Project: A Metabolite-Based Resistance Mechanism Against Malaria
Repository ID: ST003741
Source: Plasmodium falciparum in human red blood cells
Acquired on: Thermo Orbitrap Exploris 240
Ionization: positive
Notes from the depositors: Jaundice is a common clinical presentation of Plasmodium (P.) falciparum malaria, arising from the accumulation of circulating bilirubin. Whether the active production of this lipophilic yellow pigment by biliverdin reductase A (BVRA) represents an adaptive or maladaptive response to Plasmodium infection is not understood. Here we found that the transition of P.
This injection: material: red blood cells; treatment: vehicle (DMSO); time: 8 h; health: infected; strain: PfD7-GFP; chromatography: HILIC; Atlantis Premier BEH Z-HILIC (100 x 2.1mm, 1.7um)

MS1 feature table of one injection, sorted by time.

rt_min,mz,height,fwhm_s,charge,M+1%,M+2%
1.77,88.1118,6.7e4,9,-,-,-
1.77,226.1797,5.9e4,9,-,-,-
1.77,168.0596,5.9e4,10,-,-,-
1.79,203.1386,1.6e5,6,-,-,-
1.79,85.0758,6.1e4,16,-,-,-
1.80,195.1223,3.6e5,6,-,-,-
1.80,358.2065,1.6e5,14,1,19,-
1.80,194.1171,1.6e5,13,-,-,-
1.80,466.3156,8.5e4,12,-,-,-
1.80,781.2383,7.8e4,14,-,-,-
1.80,200.0913,7.0e4,8,-,-,-
1.80,496.2005,6.3e4,13,-,-,-
1.82,83.0601,3.0e5,9,-,-,-
1.82,118.1224,1.0e5,9,-,-,-
1.82,168.0709,6.3e4,11,-,-,-
1.85,190.0471,7.8e4,13,-,-,-
1.85,512.2358,7.8e4,7,-,-,-
1.85,293.1491,7.3e4,7,-,-,-
1.85,211.0757,5.9e4,9,-,-,-
1.86,195.1224,3.5e5,13,-,-,-
1.86,432.2795,1.6e5,11,1,22,-
1.86,63.9976,6.5e4,12,-,-,-
1.88,80.0243,4.4e5,8,-,-,-
1.88,132.1017,2.4e5,17,-,-,-
1.88,168.0607,1.0e5,13,-,-,-
1.88,169.0623,6.9e4,13,-,-,-
1.89,314.1804,2.1e5,15,1,17,-
1.89,212.0721,1.9e5,16,-,-,-
1.91,151.0580,2.5e5,6,-,-,-
1.91,168.0688,1.1e5,17,1,19,-
1.91,184.0965,8.3e4,15,-,-,-
1.94,184.9852,3.0e5,7,-,-,-
1.94,388.2534,2.1e5,11,1,17,-
1.94,84.0805,1.8e5,55,-,-,-
1.94,468.2098,6.9e4,8,-,-,-
1.95,791.2419,1.7e5,10,1,51,22
1.95,159.0471,1.4e5,10,-,-,-
1.95,162.0572,8.1e4,10,-,-,-
1.97,194.1172,1.6e5,6,-,-,-
1.97,795.2488,1.0e5,10,1,48,-
